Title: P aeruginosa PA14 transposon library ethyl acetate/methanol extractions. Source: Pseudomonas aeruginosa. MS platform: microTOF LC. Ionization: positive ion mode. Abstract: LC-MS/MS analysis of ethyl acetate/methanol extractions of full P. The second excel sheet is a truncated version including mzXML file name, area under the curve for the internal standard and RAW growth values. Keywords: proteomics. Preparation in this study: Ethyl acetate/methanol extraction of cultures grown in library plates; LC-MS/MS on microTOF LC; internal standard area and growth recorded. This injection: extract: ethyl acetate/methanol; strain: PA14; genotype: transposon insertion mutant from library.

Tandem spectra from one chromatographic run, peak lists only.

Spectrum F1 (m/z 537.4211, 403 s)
178.1642 (44), 181.0942 (44), 206.1264 (56), 226.0499 (65), 234.0250 (51), 243.2207 (51), 258.1446 (77), 260.1821 (72), 286.1722 (65), 289.0977 (100), 309.1469 (54), 332.1411 (51), 339.2295 (46), 348.1863 (44), 369.2168 (67), 455.4614 (74), 482.3589 (46), 495.2580 (84), 503.3565 (44), 526.5697 (91)

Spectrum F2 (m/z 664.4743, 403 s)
89.0557 (24), 130.1709 (25), 144.0862 (43), 166.0910 (100), 177.1125 (40), 286.1785 (29), 288.2097 (23), 307.1058 (20), 314.2444 (19), 343.9415 (23), 377.2165 (34), 383.1320 (24), 422.2535 (23), 439.2127 (34), 446.2719 (23), 474.3016 (19), 479.2283 (23), 487.3412 (23), 495.2624 (41), 495.4087 (21), 496.2785 (38), 551.3362 (48), 552.3468 (28), 564.5720 (24), 587.0232 (27), 607.3853 (52), 620.8058 (26), 658.0327 (25)

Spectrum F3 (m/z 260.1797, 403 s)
146.0634 (23), 147.0666 (23), 159.0697 (9), 174.0535 (10), 175.0636 (100), 176.0671 (13), 186.0680 (8), 188.0591 (17), 189.0768 (8), 190.0717 (14), 201.0880 (8), 203.0918 (7)

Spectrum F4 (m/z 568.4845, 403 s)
81.0694 (8), 102.0893 (12), 123.1137 (16), 166.1649 (5), 181.9959 (5), 221.1511 (5), 233.1580 (5), 251.1369 (5), 275.1214 (9), 286.1853 (4), 291.1233 (8), 304.0910 (5), 307.2191 (6), 311.2955 (39), 328.3211 (7), 339.0769 (5), 363.2624 (5), 368.3546 (100), 369.3561 (32), 384.1682 (5), 394.3896 (7), 423.2818 (5), 479.0887 (5), 482.2889 (5), 511.2624 (11), 525.3095 (24), 526.3109 (9), 566.4122 (10)

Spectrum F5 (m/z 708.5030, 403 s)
133.0885 (32), 144.0793 (100), 197.0592 (26), 199.1674 (27), 200.1040 (27), 210.1170 (50), 268.0067 (38), 283.1894 (34), 286.1790 (27), 302.1823 (35), 314.2105 (27), 316.2249 (34), 325.1160 (26), 347.1761 (41), 399.2677 (26), 470.1740 (28), 487.3271 (32), 495.2668 (35), 496.2552 (18), 522.8758 (26), 537.3895 (32), 559.3893 (36), 567.3013 (32), 569.3222 (26), 663.4393 (38), 664.4576 (50), 666.4800 (26), 673.9548 (28)

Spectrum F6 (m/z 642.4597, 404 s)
89.0581 (94), 135.1034 (77), 148.9621 (54), 151.1012 (97), 208.1721 (60), 220.1002 (63), 253.2828 (97), 265.1656 (54), 283.2537 (100), 284.2630 (60), 287.1827 (57), 288.1824 (97), 314.1992 (97), 329.2665 (86), 334.1886 (57), 342.2414 (57), 377.2165 (69), 378.2199 (77), 380.1685 (57), 389.3451 (60), 441.4378 (77), 473.0808 (83), 535.9720 (60), 567.5746 (57), 570.5090 (54), 594.1017 (83), 638.4139 (57), 639.4514 (57)

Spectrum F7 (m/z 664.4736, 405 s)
81.0749 (30), 90.0688 (47), 133.0882 (35), 143.9482 (28), 144.0859 (57), 150.0528 (32), 166.0906 (46), 177.1358 (52), 181.0938 (27), 188.1080 (41), 221.1317 (37), 260.1859 (35), 283.1888 (33), 286.2000 (28), 307.1100 (28), 377.2157 (61), 385.2551 (27), 413.2850 (72), 421.2377 (37), 439.2032 (62), 495.2636 (100), 496.2806 (56), 498.2775 (35), 520.1819 (41), 551.3345 (95), 583.3677 (38), 607.3948 (28), 620.9157 (34)

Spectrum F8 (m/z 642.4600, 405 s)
89.0615 (46), 102.0697 (63), 133.0882 (94), 134.0975 (67), 147.0929 (81), 148.0375 (58), 166.0988 (60), 167.0860 (63), 177.1127 (100), 188.0993 (62), 229.1650 (50), 243.1208 (67), 261.1327 (38), 283.2638 (42), 288.2199 (40), 317.1656 (73), 375.2253 (37), 377.2033 (65), 385.3627 (56), 435.2317 (52), 471.1133 (46), 501.3269 (75), 513.3719 (44), 514.4122 (44), 542.3792 (56), 613.3472 (38), 629.2180 (48), 638.8629 (69)

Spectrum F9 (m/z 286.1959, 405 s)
69.0260 (4), 130.0615 (6), 132.0462 (4), 144.0859 (4), 146.0601 (17), 147.0702 (4), 148.0685 (6), 159.0668 (7), 174.0569 (9), 175.0640 (65), 176.0621 (8), 183.0720 (4), 184.0777 (6), 186.0574 (100), 187.0571 (13), 187.1800 (3), 188.0726 (25), 189.0853 (5), 190.0889 (3), 198.0890 (3), 200.0975 (5), 201.0785 (6), 202.0855 (9), 203.0900 (4), 216.0993 (4), 226.1165 (5), 240.2373 (4), 284.2838 (5)

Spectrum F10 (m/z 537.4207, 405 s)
109.1026 (61), 194.0728 (84), 260.1609 (68), 278.6911 (92), 279.1808 (55), 286.1892 (63), 288.2308 (76), 308.2951 (55), 312.7541 (100), 323.1874 (74), 465.2383 (50), 495.3792 (50), 519.4407 (53), 535.3326 (95)

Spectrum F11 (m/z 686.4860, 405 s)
144.0783 (39), 152.1525 (31), 177.1189 (27), 188.0993 (42), 189.7814 (21), 191.0744 (23), 215.1540 (22), 259.1178 (37), 260.1654 (26), 273.9445 (24), 286.1813 (100), 287.1929 (27), 288.7288 (38), 289.1621 (31), 327.2103 (24), 337.2828 (20), 377.3023 (21), 413.3216 (21), 422.2456 (24), 457.2305 (32), 485.3301 (20), 486.3557 (20), 529.3459 (15), 546.3796 (23), 643.9321 (33), 683.4180 (24), 683.7180 (24)

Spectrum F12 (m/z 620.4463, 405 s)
67.0181 (75), 133.0882 (72), 166.0906 (55), 169.2018 (100), 220.1754 (70), 221.1601 (72), 240.9590 (80), 257.1107 (75), 261.1429 (48), 276.1962 (70), 296.1843 (60), 340.3214 (67), 349.1853 (60), 377.2246 (45), 393.2023 (48), 411.1216 (52), 421.2349 (75), 427.2899 (48), 429.2817 (75), 441.3163 (55), 463.2469 (87), 537.4031 (48), 543.3891 (48), 569.2449 (55), 617.4561 (65), 618.3137 (100)

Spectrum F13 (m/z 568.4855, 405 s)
102.0915 (20), 163.1141 (6), 179.0326 (6), 184.1688 (6), 187.1128 (6), 223.0599 (10), 235.0495 (7), 251.1330 (11), 270.1913 (6), 286.1797 (19), 287.1827 (6), 291.1531 (6), 306.1947 (12), 307.2477 (8), 311.2988 (45), 312.3001 (6), 328.3228 (7), 363.2633 (17), 366.2664 (7), 368.3521 (100), 369.3585 (34), 370.3519 (7), 371.3584 (6), 394.3636 (6), 423.2153 (6), 455.2156 (6), 511.2604 (10), 525.2969 (6)

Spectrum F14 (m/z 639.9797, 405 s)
133.0809 (49), 166.0934 (74), 168.0018 (44), 177.1141 (58), 178.1127 (38), 216.1180 (36), 221.1387 (100), 222.1470 (27), 244.1355 (34), 265.1650 (37), 268.1313 (26), 277.1610 (41), 283.1673 (66), 284.2624 (29), 310.3128 (27), 329.2426 (40), 331.1537 (44), 334.2112 (38), 396.3937 (27), 464.2489 (32), 481.2526 (37), 499.3451 (49), 544.3702 (34), 558.4388 (36), 579.9244 (36), 589.3097 (33), 613.3577 (33), 636.1438 (37)

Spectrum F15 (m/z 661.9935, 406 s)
89.0615 (38), 120.0773 (29), 144.0783 (29), 145.0899 (29), 150.0528 (24), 166.0906 (87), 178.1212 (38), 184.1948 (33), 188.1168 (43), 215.1540 (24), 216.1649 (29), 217.1312 (32), 251.0455 (48), 281.0904 (27), 286.2130 (27), 320.2949 (36), 349.1734 (42), 371.2356 (41), 377.2057 (100), 421.2377 (28), 432.3377 (30), 439.2631 (30), 463.2419 (30), 470.3942 (29), 495.2649 (28), 517.3220 (27), 543.3594 (50), 620.4711 (33)

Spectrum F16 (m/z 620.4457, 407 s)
89.0616 (14), 133.0958 (25), 144.0785 (77), 155.0994 (25), 159.0696 (14), 160.1163 (14), 177.1098 (100), 188.1083 (19), 222.9460 (16), 226.0402 (21), 230.1119 (20), 233.1579 (23), 267.0786 (18), 276.1436 (18), 287.1609 (16), 333.1871 (38), 377.2162 (33), 378.2101 (18), 417.3620 (18), 421.2462 (21), 457.3190 (18), 465.2728 (19), 537.3920 (23), 541.4156 (18), 543.2689 (19), 545.5762 (19), 579.3268 (16), 582.2914 (15)

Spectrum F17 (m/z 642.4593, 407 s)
73.0273 (51), 89.0585 (90), 131.1543 (49), 144.0802 (100), 166.0938 (86), 188.1178 (89), 255.2340 (48), 260.1555 (41), 283.2603 (46), 286.1803 (48), 287.1933 (48), 289.1951 (51), 331.1701 (59), 333.1987 (51), 353.2232 (48), 369.3718 (46), 377.2286 (73), 378.2196 (52), 414.2816 (65), 419.2522 (43), 443.2875 (49), 457.7355 (43), 463.1927 (46), 469.3448 (67), 499.4171 (44), 586.2972 (57), 624.1449 (70), 640.4066 (43)

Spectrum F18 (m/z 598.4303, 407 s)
144.0785 (19), 160.0841 (6), 177.1107 (7), 211.0603 (6), 260.1699 (6), 267.1099 (6), 273.2702 (7), 274.1771 (10), 287.1717 (8), 289.1734 (6), 291.6935 (6), 296.2066 (7), 305.2145 (10), 325.2336 (9), 329.0812 (6), 339.3294 (7), 399.2639 (6), 457.2039 (7), 459.6877 (6), 487.3127 (6), 488.3263 (6), 509.3082 (6), 515.2807 (7), 551.3080 (6), 551.4577 (8), 578.5293 (6), 596.2915 (100), 596.5235 (6)

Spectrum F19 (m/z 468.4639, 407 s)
95.0848 (2), 102.0913 (8), 109.1227 (4), 116.0503 (2), 172.1193 (9), 185.1739 (3), 231.9332 (4), 253.2015 (5), 266.0068 (4), 267.2661 (3), 286.0367 (3), 300.2794 (3), 310.3358 (3), 311.2959 (62), 312.2990 (9), 313.3012 (3), 328.3272 (27), 329.3270 (3), 356.2123 (3), 368.3526 (100), 369.3521 (17), 369.9969 (4), 370.3565 (3), 394.3443 (4), 412.3716 (4), 425.2902 (3), 429.2837 (2), 432.3383 (4)

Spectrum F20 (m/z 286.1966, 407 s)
109.0961 (6), 116.0607 (6), 130.0617 (6), 142.0658 (5), 144.0402 (5), 146.0616 (13), 147.0694 (15), 158.0663 (4), 162.0578 (8), 171.0727 (4), 174.0533 (6), 175.0635 (84), 176.0712 (8), 185.0827 (6), 185.9553 (5), 186.0543 (100), 187.0546 (20), 188.0725 (17), 189.0790 (10), 190.0751 (4), 198.0870 (6), 200.0975 (12), 201.0738 (4), 202.0829 (23), 214.0898 (4), 215.0916 (6), 216.1495 (6), 256.1411 (5)

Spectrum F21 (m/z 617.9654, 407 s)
85.1067 (30), 89.0616 (47), 115.0809 (22), 124.1199 (32), 139.0583 (24), 144.0796 (100), 146.0976 (26), 161.1180 (25), 166.0909 (55), 177.1064 (41), 178.1130 (29), 185.0698 (24), 188.1160 (41), 221.1415 (23), 222.9556 (26), 232.1274 (41), 242.9621 (25), 243.1311 (23), 334.2001 (27), 362.3011 (26), 370.3770 (24), 375.1888 (23), 377.2162 (24), 421.2252 (42), 479.0327 (27), 551.2931 (29), 577.3246 (59), 615.3544 (23)

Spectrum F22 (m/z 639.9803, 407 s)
89.0616 (43), 90.0689 (53), 99.1103 (49), 133.0884 (34), 144.0785 (100), 155.1788 (43), 166.0909 (43), 172.1080 (50), 189.1062 (51), 199.0953 (41), 209.1018 (32), 217.0939 (49), 221.1320 (43), 239.1522 (41), 283.1784 (29), 287.1548 (40), 288.1987 (59), 311.2797 (51), 331.1774 (43), 377.2039 (31), 415.2812 (50), 421.2645 (35), 469.3863 (34), 488.3263 (43), 513.3726 (63), 551.2781 (50), 613.3413 (34), 637.5119 (35)

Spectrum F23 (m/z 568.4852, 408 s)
81.0693 (4), 84.0808 (5), 95.0848 (7), 102.1021 (6), 123.1183 (12), 128.1065 (7), 249.1307 (4), 255.0609 (4), 273.1017 (6), 277.1614 (5), 279.1812 (4), 286.1788 (7), 308.2060 (4), 311.2918 (18), 313.2958 (6), 326.1740 (5), 328.3070 (5), 329.3357 (7), 354.3621 (4), 363.2723 (10), 368.3527 (100), 369.3591 (41), 394.3691 (12), 450.4284 (6), 480.3169 (5), 483.5071 (7), 511.2663 (6), 531.3041 (6)

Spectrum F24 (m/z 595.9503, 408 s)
89.0587 (51), 90.0629 (45), 97.1028 (41), 133.0714 (51), 144.0708 (96), 166.0883 (100), 299.0436 (38), 333.2336 (35), 347.1759 (41), 378.2320 (32), 421.2321 (28), 441.2098 (28), 443.3143 (36), 456.7406 (42), 465.2939 (35), 472.3461 (28), 485.3589 (32), 497.2737 (48), 498.5201 (42), 544.2520 (29), 557.5363 (38), 569.3066 (42), 593.3869 (71)

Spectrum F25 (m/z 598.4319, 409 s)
85.1008 (19), 89.0573 (34), 133.0884 (29), 144.0753 (29), 164.1171 (18), 177.1121 (33), 208.1352 (30), 287.1717 (15), 329.3472 (16), 333.1815 (15), 397.3720 (17), 421.2252 (18), 445.2086 (18), 463.2751 (18), 497.2579 (22), 535.3963 (21), 582.1223 (23), 595.2000 (13), 596.3073 (100), 596.4807 (17)

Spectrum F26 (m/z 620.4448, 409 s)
81.0693 (42), 126.0803 (75), 133.0811 (56), 166.1155 (60), 210.1169 (71), 217.1033 (100), 221.1320 (52), 309.1915 (67), 329.1969 (65), 331.1658 (44), 373.1791 (54), 376.2142 (58), 433.2400 (44), 439.2039 (40), 441.3571 (44), 442.3218 (48), 443.2875 (46), 487.1861 (44), 487.3127 (92), 543.2562 (62), 578.2994 (48), 617.5604 (42)

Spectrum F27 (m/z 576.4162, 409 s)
116.0182 (70), 133.0829 (43), 187.1479 (50), 188.0996 (41), 240.9594 (43), 244.9931 (100), 251.1468 (46), 259.1592 (62), 289.1734 (55), 292.1097 (50), 299.0546 (55), 315.1827 (43), 362.1434 (46), 368.1551 (48), 375.0777 (34), 377.2162 (54), 403.2388 (39), 413.3092 (38), 429.3087 (38), 431.1332 (39), 445.1809 (45), 446.1803 (36), 487.1910 (50), 523.5753 (46), 543.2717 (100), 544.2668 (57), 552.4910 (52), 557.4159 (36)

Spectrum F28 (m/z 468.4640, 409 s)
81.0693 (10), 85.0655 (11), 209.0558 (9), 223.9846 (8), 311.2961 (54), 312.3093 (16), 313.2958 (8), 328.3214 (25), 329.3235 (7), 368.3540 (100), 369.3579 (16), 370.3647 (6), 371.3590 (6), 412.3860 (9)

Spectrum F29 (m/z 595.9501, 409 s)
89.0616 (79), 133.1031 (73), 177.1136 (82), 178.1215 (79), 261.1330 (82), 308.1613 (82), 340.2866 (88), 377.2162 (100), 396.3816 (88), 441.2296 (88), 446.4063 (61), 497.2786 (73), 526.3353 (58), 579.4035 (58)

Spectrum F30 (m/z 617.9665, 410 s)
166.0909 (83), 214.1271 (61), 243.1211 (61), 378.2072 (63), 399.2802 (46), 421.2514 (46), 461.3427 (49), 469.6901 (68), 570.2956 (73), 577.3035 (80), 577.5179 (63), 578.2841 (59), 584.6470 (100)

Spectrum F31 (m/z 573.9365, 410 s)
116.0193 (52), 117.0240 (44), 117.0930 (64), 133.0884 (54), 144.0785 (90), 165.1640 (70), 166.0827 (100), 213.0931 (58), 235.0498 (50), 242.9919 (62), 286.1896 (52), 328.1454 (42), 347.1541 (48), 355.9236 (40), 360.2415 (48), 361.1301 (56), 370.3632 (48), 378.2940 (42), 403.2382 (42), 417.1777 (52), 422.2593 (48), 431.1464 (44), 447.1800 (46), 543.2662 (68), 551.2781 (42), 554.4853 (70), 570.3564 (52), 571.5139 (54)

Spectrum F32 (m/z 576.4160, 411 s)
102.0956 (59), 112.1190 (47), 116.0156 (69), 144.0784 (98), 147.1162 (84), 166.0863 (82), 175.0806 (37), 177.1105 (67), 233.1869 (61), 267.0784 (65), 289.1732 (43), 291.1057 (39), 307.0655 (49), 324.2082 (49), 332.3148 (45), 333.1985 (86), 334.1765 (47), 347.1691 (100), 377.2302 (37), 403.2122 (55), 435.2187 (47), 470.3530 (37), 482.3582 (59), 529.3662 (59), 530.8777 (45), 533.3331 (39), 569.3481 (41), 574.3970 (61)

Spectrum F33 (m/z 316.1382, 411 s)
105.0672 (6), 107.0509 (14), 119.0938 (6), 123.0831 (9), 126.0106 (6), 135.1075 (11), 141.0168 (9), 154.0188 (17), 156.0135 (17), 160.0839 (7), 163.1142 (10), 167.0367 (6), 168.0845 (8), 172.0911 (5), 175.0637 (6), 178.0618 (7), 197.0829 (8), 198.0858 (6), 232.0540 (7), 258.0796 (6), 260.0578 (100), 261.0607 (26), 262.0566 (42), 286.2146 (9), 300.0869 (13), 300.2351 (17), 302.2372 (6), 314.2151 (15)

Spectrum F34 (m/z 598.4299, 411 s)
177.1105 (29), 203.1719 (14), 211.0880 (19), 243.1209 (12), 245.1326 (21), 287.1823 (18), 336.2771 (11), 339.3119 (18), 358.1393 (18), 369.3470 (14), 393.2531 (11), 467.2755 (12), 539.1188 (14), 573.4503 (14), 595.2200 (12), 596.2825 (100), 596.4156 (16)

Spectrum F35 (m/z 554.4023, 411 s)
85.1007 (48), 158.0502 (50), 177.1105 (83), 229.1651 (52), 230.1600 (50), 251.1870 (50), 258.1544 (63), 286.1743 (69), 299.3521 (46), 317.1772 (42), 332.2219 (42), 333.2139 (50), 340.3216 (37), 347.3300 (50), 368.3433 (42), 383.3186 (37), 447.1065 (37), 498.0644 (48), 528.4134 (37), 529.3583 (58), 536.4287 (54), 551.2477 (100), 551.3824 (38), 551.6668 (62), 552.3752 (44)

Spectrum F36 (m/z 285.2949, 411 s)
105.0337 (16), 131.1250 (12), 147.0658 (11), 159.0614 (9), 161.0531 (13), 174.0532 (16), 175.0636 (77), 177.2038 (15), 184.0738 (14), 186.0559 (100), 187.0585 (36), 188.0735 (49), 189.0797 (11), 198.0892 (10), 199.1131 (8), 200.0721 (23), 201.0786 (11), 202.0831 (12), 213.1115 (9), 215.0981 (10), 259.0974 (11)

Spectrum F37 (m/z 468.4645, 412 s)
81.0692 (4), 85.0654 (8), 102.0926 (9), 109.1027 (7), 111.1292 (5), 165.1638 (4), 172.1245 (5), 218.0716 (4), 231.2056 (4), 311.2924 (88), 312.2988 (11), 313.2992 (14), 328.3245 (33), 355.3224 (4), 368.3495 (100), 369.3567 (39), 370.3789 (6), 412.3783 (7), 413.3796 (6), 425.3207 (5), 434.3813 (6), 437.2955 (4), 444.3344 (6), 447.3221 (7), 449.4141 (4), 452.3374 (7), 466.2859 (11)

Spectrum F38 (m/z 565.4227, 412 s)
89.0495 (6), 102.0937 (10), 111.0754 (11), 121.1062 (8), 123.1175 (9), 158.0902 (14), 175.0945 (11), 177.1122 (6), 195.1132 (9), 205.1481 (8), 269.1553 (10), 286.1786 (7), 287.1931 (9), 301.2519 (7), 310.3018 (8), 311.2992 (21), 312.2022 (6), 328.2375 (11), 331.1771 (6), 336.1368 (11), 368.3517 (100), 369.3521 (13), 377.2159 (8), 390.4017 (11), 394.3707 (8), 457.3262 (10), 506.4349 (6), 554.3198 (6)

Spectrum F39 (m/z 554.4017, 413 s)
85.1009 (24), 89.0617 (93), 111.1092 (38), 126.0518 (28), 133.0886 (50), 144.0710 (45), 177.1024 (34), 189.1590 (40), 200.1041 (39), 224.2425 (33), 270.1893 (23), 274.1985 (28), 283.1788 (24), 286.1816 (100), 287.1828 (23), 310.2126 (33), 313.1495 (25), 375.0410 (27), 377.2115 (27), 403.4434 (28), 525.2836 (25), 526.2921 (24), 538.3506 (25), 551.3736 (41), 551.6437 (34), 552.2731 (33), 552.4065 (34), 552.6414 (25)

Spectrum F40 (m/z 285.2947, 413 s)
93.0696 (8), 107.0884 (6), 133.0518 (7), 146.0620 (8), 147.0586 (9), 157.0904 (6), 158.0629 (7), 159.0660 (8), 160.0845 (9), 163.0657 (6), 167.0782 (6), 175.0616 (35), 176.0665 (9), 177.1618 (7), 183.0638 (8), 186.0559 (100), 187.0538 (16), 188.0681 (23), 189.0759 (9), 198.0985 (13), 199.0689 (6), 200.0739 (13), 201.0790 (11), 202.0851 (11), 213.0840 (5), 228.1055 (8), 230.1508 (6), 244.1362 (9)

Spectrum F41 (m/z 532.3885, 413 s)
81.0751 (100), 95.0849 (67), 153.1294 (82), 171.1396 (82), 174.1292 (57), 175.1484 (75), 212.0618 (75), 215.0891 (72), 243.1413 (100), 244.1760 (67), 246.0120 (62), 249.1310 (78), 276.1651 (47), 283.9301 (55), 305.0923 (60), 323.1768 (70), 361.1741 (60), 363.1807 (53), 376.2888 (50), 383.2029 (45), 401.2189 (62), 419.2397 (53), 460.2760 (62), 477.2214 (60), 529.3031 (80), 529.4699 (75)

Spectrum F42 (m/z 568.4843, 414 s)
81.0751 (5), 83.0845 (4), 97.0966 (3), 102.0921 (4), 117.0931 (5), 123.1176 (11), 128.1067 (3), 171.1396 (4), 201.1875 (3), 248.2565 (5), 252.1076 (4), 267.2664 (4), 285.2768 (8), 286.1794 (6), 303.2914 (6), 311.2961 (41), 312.2944 (5), 313.2880 (4), 328.3107 (6), 330.3200 (6), 368.3526 (100), 369.2353 (3), 369.3595 (22), 370.3587 (5), 434.6745 (5), 437.2697 (3), 450.4337 (3), 452.4061 (3)

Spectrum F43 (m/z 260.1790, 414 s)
146.0651 (25), 147.0657 (46), 158.0585 (11), 160.0762 (12), 175.0622 (100), 176.0653 (18), 186.0623 (14), 187.0610 (14), 188.0725 (54)

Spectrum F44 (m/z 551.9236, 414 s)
95.0849 (67), 144.0786 (75), 149.1333 (75), 161.1343 (47), 177.1109 (41), 178.1217 (45), 188.0648 (59), 204.0363 (61), 211.1254 (100), 213.1027 (49), 229.1366 (51), 244.1262 (53), 286.1792 (84), 289.1954 (55), 301.1971 (63), 315.2284 (53), 334.1772 (67), 362.1559 (45), 363.2450 (71), 364.2762 (47), 381.2631 (53), 383.2757 (43), 419.2136 (53), 429.2828 (51), 493.3398 (43), 498.2503 (49), 509.3663 (41), 548.4724 (41)

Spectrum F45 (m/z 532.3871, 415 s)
97.0966 (50), 133.0885 (70), 159.0858 (42), 175.0893 (74), 199.0954 (54), 229.1562 (48), 235.1672 (54), 282.1820 (42), 284.1555 (56), 357.2478 (52), 358.2484 (62), 359.2263 (46), 361.1937 (100), 362.1840 (42), 367.3536 (56), 374.2143 (42), 388.6788 (56), 414.2300 (58), 417.2548 (48), 420.1665 (54), 439.2309 (66), 457.2828 (88), 461.3977 (44), 479.2701 (46), 495.2859 (80), 513.4018 (50), 529.4053 (64), 530.4642 (46)

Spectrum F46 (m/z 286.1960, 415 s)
130.0618 (6), 146.0576 (22), 147.0661 (11), 158.0584 (7), 159.0730 (12), 160.0761 (6), 162.0620 (5), 172.0830 (15), 175.0630 (83), 176.0728 (12), 183.0637 (7), 186.0554 (100), 187.0627 (13), 188.0712 (24), 189.0662 (6), 192.0628 (7), 198.0955 (10), 200.0828 (12), 202.0887 (17), 206.8958 (7), 215.0983 (5), 216.1030 (7), 226.0971 (6), 233.9178 (9), 240.1337 (6), 244.1261 (7), 245.1167 (5), 258.9131 (6)

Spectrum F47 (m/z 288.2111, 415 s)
128.0489 (3), 146.0620 (11), 147.0683 (6), 158.0584 (3), 159.0684 (9), 163.0575 (3), 163.1470 (3), 172.0746 (5), 173.0794 (4), 174.0564 (10), 175.0645 (50), 176.0732 (6), 177.0768 (3), 182.1249 (4), 183.0637 (3), 184.0728 (5), 186.0572 (69), 187.0592 (4), 188.0708 (30), 190.0805 (3), 200.0679 (4), 202.0860 (9), 203.0813 (4), 216.0997 (4), 230.1120 (4), 240.1721 (3), 260.1967 (3), 286.1813 (100)

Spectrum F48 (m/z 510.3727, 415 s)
89.0617 (30), 110.0970 (49), 120.0845 (56), 122.0974 (54), 136.0757 (43), 175.0640 (35), 202.1106 (51), 230.7506 (33), 260.1725 (49), 286.2221 (30), 311.2978 (49), 314.2783 (37), 331.1776 (40), 343.3507 (63), 345.3140 (38), 368.3380 (54), 381.2131 (37), 385.2809 (37), 405.2716 (46), 427.2908 (33), 441.4377 (59), 464.3735 (48), 466.3397 (37), 471.0866 (32), 481.2536 (38), 483.4233 (35), 507.3650 (100), 508.3883 (40)

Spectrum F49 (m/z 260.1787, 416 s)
104.0564 (14), 130.0691 (31), 134.0609 (16), 144.0709 (18), 146.0746 (11), 147.0674 (36), 156.0455 (15), 159.0676 (33), 172.0746 (18), 175.0619 (100), 176.0605 (18), 186.0597 (56), 187.0609 (22), 188.0740 (42), 207.0517 (20), 258.1581 (27)

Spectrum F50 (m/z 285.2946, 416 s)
146.0625 (27), 147.0700 (7), 154.0614 (9), 159.0737 (10), 162.0579 (8), 167.0781 (8), 172.0746 (8), 174.0534 (11), 175.0615 (34), 176.0690 (8), 183.0637 (6), 185.0845 (9), 186.0561 (100), 187.0568 (14), 188.0744 (29), 190.0805 (6), 200.0721 (15), 201.0753 (8), 214.0900 (7), 216.0980 (8), 258.1548 (7), 272.1862 (6)

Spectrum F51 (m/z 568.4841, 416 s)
81.0808 (5), 84.0809 (4), 101.0294 (4), 102.0957 (10), 123.1180 (9), 128.1066 (6), 177.1617 (8), 237.1065 (6), 241.1871 (4), 286.1777 (21), 287.1935 (4), 288.1989 (4), 298.2067 (5), 310.7964 (4), 311.2978 (29), 312.3022 (7), 328.3188 (5), 354.2982 (4), 363.1267 (5), 368.3521 (100), 369.3542 (24), 370.3580 (5), 380.4046 (4), 394.3591 (6), 443.2340 (4), 551.3233 (4), 565.4810 (7), 566.8459 (4)
